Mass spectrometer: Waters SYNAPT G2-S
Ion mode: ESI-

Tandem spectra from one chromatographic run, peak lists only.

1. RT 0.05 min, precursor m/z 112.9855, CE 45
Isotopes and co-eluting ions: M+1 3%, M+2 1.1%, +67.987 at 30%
52.0163:54 / 59.7603:67 / 63.0525:100

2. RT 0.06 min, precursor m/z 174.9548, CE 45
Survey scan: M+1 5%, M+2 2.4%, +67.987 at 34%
57.0040:100 / 127.6367:60 / 135.9290:88

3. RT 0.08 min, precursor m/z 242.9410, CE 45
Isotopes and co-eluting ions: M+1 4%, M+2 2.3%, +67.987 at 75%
134.9013:32 / 136.9347:100 / 150.8949:32 / 207.8627:42

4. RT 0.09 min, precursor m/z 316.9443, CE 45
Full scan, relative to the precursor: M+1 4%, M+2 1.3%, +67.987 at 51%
116.9319:32 / 136.9194:25 / 148.9030:43 / 180.9111:34 / 196.9069:26 / 205.8579:25 / 208.8671:100

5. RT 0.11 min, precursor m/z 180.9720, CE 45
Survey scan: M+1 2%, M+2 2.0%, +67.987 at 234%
102.5459:100 / 139.8913:100

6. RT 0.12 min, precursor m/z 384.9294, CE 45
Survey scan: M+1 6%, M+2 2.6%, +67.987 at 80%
136.9243:17 / 136.9305:15 / 147.8933:17 / 154.8950:11 / 165.9042:11 / 166.8651:14 / 166.9080:11 / 171.0919:15 / 180.9104:39 / 207.8566:100 / 208.8568:24 / 208.8701:15 / 209.8667:10 / 209.8728:13 / 225.8669:70 / 226.8664:23 / 252.8596:40 / 267.8197:15 / 269.8214:12 / 283.8367:13 / 284.8449:12 / 285.8307:47 / 286.8388:16 / 287.8284:12 / 288.8455:15

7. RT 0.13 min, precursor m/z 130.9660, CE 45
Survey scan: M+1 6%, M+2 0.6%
97.5412:100

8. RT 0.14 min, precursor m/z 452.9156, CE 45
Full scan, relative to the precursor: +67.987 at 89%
100.9352:24 / 112.9842:33 / 117.9509:28 / 120.9274:42 / 124.0167:36 / 136.9213:100 / 136.9328:22 / 136.9383:24 / 146.9571:22 / 148.9026:28 / 149.9050:26 / 161.9213:30 / 166.8648:30 / 187.9986:34 / 204.8582:28 / 207.8580:52 / 208.2048:49 / 208.8571:28 / 225.8652:66 / 225.8716:29 / 226.8658:22 / 238.8335:22 / 242.8010:21 / 244.8188:22 / 246.8627:28 / 254.8663:34 / 255.9269:24 / 256.8438:54 / 265.8614:22 / 269.8400:31 / 286.8277:22 / 289.1465:42 / 298.7587:34 / 305.8368:22 / 308.8075:40

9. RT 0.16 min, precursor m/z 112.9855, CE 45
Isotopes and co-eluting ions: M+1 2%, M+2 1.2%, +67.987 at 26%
75.5171:100 / 81.2323:60 / 97.8369:43

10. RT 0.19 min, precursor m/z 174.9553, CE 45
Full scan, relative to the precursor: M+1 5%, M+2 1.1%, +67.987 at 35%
102.8484:94 / 147.9405:100

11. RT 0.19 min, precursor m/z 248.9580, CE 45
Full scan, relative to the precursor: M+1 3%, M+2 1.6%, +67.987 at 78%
77.1306:62 / 160.9996:100

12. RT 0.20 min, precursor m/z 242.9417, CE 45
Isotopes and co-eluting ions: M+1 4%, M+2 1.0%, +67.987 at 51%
135.9271:67 / 147.8904:41 / 148.7456:49 / 148.8902:100

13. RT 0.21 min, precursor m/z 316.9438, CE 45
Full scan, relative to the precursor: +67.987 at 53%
86.9770:46 / 139.8909:54 / 158.9155:37 / 208.8637:100 / 209.8672:39 / 263.8296:28

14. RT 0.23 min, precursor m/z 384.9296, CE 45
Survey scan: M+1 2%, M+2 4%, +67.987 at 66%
76.9703:72 / 117.9351:26 / 136.9347:95 / 146.8547:30 / 148.9004:76 / 158.9176:73 / 167.1544:48 / 176.9098:32 / 207.8542:57 / 207.8607:100 / 208.8559:30 / 208.8668:82 / 223.8722:41 / 225.8634:32 / 227.8633:30 / 227.8768:35 / 267.8268:33 / 269.8233:48 / 277.8160:30 / 285.8310:52 / 287.9493:50 / 288.8416:39 / 324.0979:73 / 347.3600:28 / 364.7780:45 / 364.8257:37

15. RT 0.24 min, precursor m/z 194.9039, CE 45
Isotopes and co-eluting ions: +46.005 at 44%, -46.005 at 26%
123.5884:100

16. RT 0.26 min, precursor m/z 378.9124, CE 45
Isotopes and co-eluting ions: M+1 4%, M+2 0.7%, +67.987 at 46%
58.9804:14 / 130.9669:100 / 134.9045:16 / 147.8939:27 / 151.9169:11 / 152.9177:14 / 160.9214:18 / 166.9059:14 / 176.8943:12 / 203.8211:11 / 208.8669:13 / 222.8234:12 / 225.8654:21 / 225.8734:42 / 226.8735:12 / 274.8706:23 / 322.7937:14

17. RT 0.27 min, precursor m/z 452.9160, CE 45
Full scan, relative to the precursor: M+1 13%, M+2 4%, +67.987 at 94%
113.0823:24 / 113.9663:30 / 136.9228:100 / 138.9487:25 / 150.8954:29 / 152.9179:74 / 160.9205:24 / 162.9193:45 / 166.8657:23 / 178.9304:27 / 184.8753:48 / 185.8937:21 / 194.9090:24 / 207.8539:74 / 207.8630:36 / 214.8766:23 / 225.8654:62 / 226.8719:25 / 227.8588:26 / 234.8641:23 / 245.9417:21 / 249.0541:24 / 250.8345:23 / 252.8271:24 / 266.8386:36 / 276.8470:42 / 280.8137:50 / 284.8454:23 / 285.8301:76 / 303.3650:33 / 309.7109:35 / 310.8625:24

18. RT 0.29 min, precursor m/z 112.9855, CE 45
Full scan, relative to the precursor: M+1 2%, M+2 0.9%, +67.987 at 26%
51.6131:100 / 74.7131:26 / 75.1071:23 / 76.7281:34

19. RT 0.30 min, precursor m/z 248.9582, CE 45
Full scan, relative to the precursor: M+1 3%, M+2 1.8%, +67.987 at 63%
50.9843:64 / 137.9096:80 / 147.8937:91 / 149.8889:100

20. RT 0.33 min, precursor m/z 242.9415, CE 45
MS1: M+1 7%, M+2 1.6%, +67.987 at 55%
87.9743:38 / 138.9331:23 / 147.8922:100 / 161.8903:19 / 195.0429:28 / 208.8632:36

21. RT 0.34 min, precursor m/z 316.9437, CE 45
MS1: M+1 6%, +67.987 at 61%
99.9253:61 / 118.9633:100 / 136.9370:78 / 156.9472:96 / 208.8716:70 / 209.8685:65 / 214.8726:74

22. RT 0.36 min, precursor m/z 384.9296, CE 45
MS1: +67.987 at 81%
81.9263:10 / 90.9316:17 / 92.9199:10 / 118.9403:14 / 130.9687:9 / 132.9072:9 / 136.9240:12 / 147.8937:15 / 158.9149:10 / 196.1090:25 / 205.8605:24 / 207.8574:100 / 208.2056:17 / 208.8641:40 / 209.8513:10 / 212.8413:13 / 225.8708:73 / 226.8724:10 / 228.8883:21 / 229.1016:10 / 232.8577:11 / 242.8403:16 / 251.8561:10 / 267.8249:22 / 268.8268:15 / 285.8329:18 / 286.8432:10 / 289.6821:15 / 297.9263:17 / 324.7907:10 / 335.9958:18

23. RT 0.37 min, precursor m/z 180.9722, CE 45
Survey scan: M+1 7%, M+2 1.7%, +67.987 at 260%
52.6840:83 / 148.8976:100

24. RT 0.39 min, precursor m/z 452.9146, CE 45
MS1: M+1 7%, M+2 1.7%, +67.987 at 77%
100.9328:16 / 112.9869:100 / 134.9167:21 / 135.9169:32 / 147.8915:21 / 160.9220:21 / 166.9113:28 / 176.9285:24 / 180.9130:32 / 180.9288:37 / 187.8825:24 / 188.8804:22 / 206.8499:24 / 225.8654:24 / 225.8720:29 / 227.8689:24 / 260.8498:23 / 270.8694:21 / 282.7822:19 / 287.8462:26 / 293.8363:17 / 303.7795:26 / 308.8214:24 / 319.8142:19

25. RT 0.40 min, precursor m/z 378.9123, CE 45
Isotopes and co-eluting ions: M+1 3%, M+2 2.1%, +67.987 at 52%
84.9624:37 / 87.9791:22 / 118.9678:21 / 130.9684:25 / 132.9084:25 / 132.9281:30 / 132.9673:31 / 136.9383:45 / 148.8990:24 / 149.8994:34 / 150.8965:55 / 151.9166:72 / 160.9220:24 / 162.9191:34 / 178.9157:24 / 196.9047:52 / 196.9216:27 / 203.8268:75 / 206.8488:48 / 207.8569:100 / 208.8685:24 / 225.8682:49 / 226.8686:22 / 228.8552:39 / 256.8697:22 / 270.7992:24

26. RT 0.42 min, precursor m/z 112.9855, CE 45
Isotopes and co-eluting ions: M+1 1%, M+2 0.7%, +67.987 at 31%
54.1379:94 / 56.9595:90 / 97.2385:100 / 111.1476:71

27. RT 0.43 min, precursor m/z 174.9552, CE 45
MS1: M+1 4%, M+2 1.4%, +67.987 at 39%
61.1140:75 / 62.8819:100

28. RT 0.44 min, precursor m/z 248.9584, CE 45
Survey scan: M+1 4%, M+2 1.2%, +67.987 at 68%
136.9204:97 / 183.2333:52 / 207.8571:79 / 232.7746:100

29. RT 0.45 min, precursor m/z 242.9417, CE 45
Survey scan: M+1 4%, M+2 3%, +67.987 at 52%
77.9666:87 / 149.8991:65 / 155.9453:55 / 164.8981:100

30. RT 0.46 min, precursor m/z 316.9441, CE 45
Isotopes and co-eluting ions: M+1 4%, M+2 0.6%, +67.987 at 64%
112.0193:46 / 192.8944:72 / 204.8717:100 / 208.8695:82 / 210.8688:62 / 238.8720:38 / 266.8338:79 / 267.8537:46

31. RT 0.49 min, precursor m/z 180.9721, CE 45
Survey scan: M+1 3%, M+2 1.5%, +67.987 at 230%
66.0541:100 / 97.4012:95 / 147.8869:70 / 166.5485:70

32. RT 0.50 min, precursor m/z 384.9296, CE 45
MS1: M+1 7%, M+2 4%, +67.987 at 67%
132.9260:10 / 147.8919:23 / 149.0837:8 / 165.9023:8 / 180.9109:11 / 203.2527:24 / 207.8581:100 / 208.8637:13 / 225.8652:11 / 225.8719:12 / 226.8715:22 / 244.8781:14 / 267.8123:11 / 267.8204:29 / 267.8254:25 / 268.8115:13 / 276.8454:16 / 286.8332:8

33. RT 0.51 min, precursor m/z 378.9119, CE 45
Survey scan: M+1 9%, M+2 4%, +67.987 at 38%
86.9761:56 / 90.9690:17 / 102.9700:14 / 130.9652:69 / 136.9331:34 / 147.8929:21 / 151.9137:16 / 156.9123:34 / 193.8610:17 / 207.8587:100 / 210.8619:33 / 221.8742:14 / 228.8258:14 / 232.8559:17 / 245.8356:30 / 274.8399:18 / 274.8763:23

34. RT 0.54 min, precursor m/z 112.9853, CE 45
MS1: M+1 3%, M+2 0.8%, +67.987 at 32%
51.4091:41 / 108.2166:100

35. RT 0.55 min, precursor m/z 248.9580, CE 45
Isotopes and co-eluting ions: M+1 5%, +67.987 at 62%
135.9272:87 / 137.9119:94 / 175.9074:100

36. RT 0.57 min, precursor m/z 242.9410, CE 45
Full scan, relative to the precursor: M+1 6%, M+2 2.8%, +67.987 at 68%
136.9382:65 / 147.8949:33 / 148.9016:29 / 154.9486:41 / 178.9032:47 / 206.8674:37 / 208.8637:100

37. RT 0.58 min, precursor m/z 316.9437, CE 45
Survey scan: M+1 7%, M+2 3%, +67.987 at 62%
136.9339:33 / 148.9012:28 / 154.9467:37 / 158.9161:48 / 208.8648:100 / 209.8644:31 / 210.8682:33 / 226.8738:91 / 234.8660:37 / 241.8442:31 / 263.7921:67

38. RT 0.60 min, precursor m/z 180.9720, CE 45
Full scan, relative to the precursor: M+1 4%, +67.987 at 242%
57.9880:63 / 59.9878:40 / 67.8979:100 / 163.0018:49

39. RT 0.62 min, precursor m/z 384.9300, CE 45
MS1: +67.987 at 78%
136.9335:21 / 136.9377:11 / 139.9831:17 / 147.8910:20 / 166.8645:12 / 185.9479:12 / 196.9052:15 / 198.0320:32 / 205.8637:12 / 207.8572:100 / 208.8587:60 / 214.8745:31 / 223.8696:15 / 225.8679:74 / 226.8741:43 / 227.8761:27 / 232.8527:15 / 252.8619:12 / 267.8227:33 / 268.8242:15 / 269.8247:12 / 283.8366:21 / 285.8298:12 / 287.8285:24 / 314.3071:15

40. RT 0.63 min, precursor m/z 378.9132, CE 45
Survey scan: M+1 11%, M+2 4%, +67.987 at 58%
76.9687:38 / 86.9771:100 / 95.9778:29 / 116.9495:36 / 118.9624:54 / 130.9655:49 / 132.9274:85 / 136.9006:31 / 146.9619:47 / 148.9003:40 / 149.8988:32 / 151.9174:81 / 160.9210:25 / 168.9043:19 / 177.9127:25 / 178.9231:28 / 196.0344:39 / 203.8299:60 / 207.7942:31 / 207.8586:19 / 208.8608:22 / 218.8873:21 / 221.8366:22 / 228.8602:22 / 228.8743:22 / 244.8394:21 / 263.8428:22 / 267.8231:31 / 274.8409:29 / 274.8859:22
